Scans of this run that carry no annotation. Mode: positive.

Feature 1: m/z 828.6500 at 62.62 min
184.088	999
643.708	184
666.876	83
687.786	58
768.993	41
769.715	204
810.962	128

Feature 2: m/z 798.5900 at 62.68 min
184.037	193
618.724	118
657.687	999

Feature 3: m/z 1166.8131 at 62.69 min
460.851	270
482.560	293
502.456	228
558.227	225
562.126	356
563.040	460
564.389	756
566.508	352
578.375	245
579.336	536
582.402	566
662.942	331
680.855	546
828.659	297
906.672	451
1004.920	892
1088.849	342
1107.356	265
1131.146	300
1134.072	299
1148.641	999
1158.530	411

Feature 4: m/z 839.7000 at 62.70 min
184.005	999
468.889	56
469.657	166
470.545	81
698.727	99
762.625	60
780.070	74
780.773	830
792.813	66
821.850	313

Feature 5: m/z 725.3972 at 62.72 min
333.412	249
340.034	217
351.404	999
708.378	585

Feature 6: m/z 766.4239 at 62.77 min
377.436	75
390.346	138
482.555	44
586.803	208
588.846	48
604.622	44
625.704	290
642.762	99
643.712	44
668.704	82
707.722	390
723.676	999
747.784	41
748.843	217
749.701	235

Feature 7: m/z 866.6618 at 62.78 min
184.095	999
208.066	63
659.874	118
681.774	155
768.756	52
779.750	129
806.759	57
807.819	300
848.826	84

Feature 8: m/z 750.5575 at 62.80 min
120.966	90
146.982	68
164.008	114
184.073	999
185.077	237
186.078	120
626.585	273
707.499	97

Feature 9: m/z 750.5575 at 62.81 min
184.077	384
185.045	109
361.384	64
381.435	42
390.356	282
412.370	89
609.675	211
626.721	999
627.628	61
652.635	44
707.631	941
732.766	179
733.847	52

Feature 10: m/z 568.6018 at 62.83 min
97.101	8
111.117	5
267.269	60
268.272	60
269.275	6
282.316	6
296.332	45
300.326	126
311.314	7
312.327	12
382.405	9
522.561	11
549.580	5
550.601	17
568.603	999

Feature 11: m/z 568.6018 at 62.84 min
268.267	325
269.226	43
282.305	70
296.367	199
300.323	999
301.319	148
310.306	54
312.344	75
382.413	45
522.749	93
549.730	106
550.697	683
551.652	191

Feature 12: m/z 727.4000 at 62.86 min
333.388	234
334.395	207
340.081	194
341.167	113
342.101	191
351.351	999
352.364	701
353.399	553
364.372	58
390.449	40
707.529	49
708.705	311
709.551	579
710.516	887

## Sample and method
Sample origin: Homo sapiens
MS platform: LTQ Orbitrap Velos
Treatment: icMERS-CoV infection
Time: 12 h
Material: primary human airway epithelial cells
Extract: MPLEx chloroform/methanol, lipid phase
Method: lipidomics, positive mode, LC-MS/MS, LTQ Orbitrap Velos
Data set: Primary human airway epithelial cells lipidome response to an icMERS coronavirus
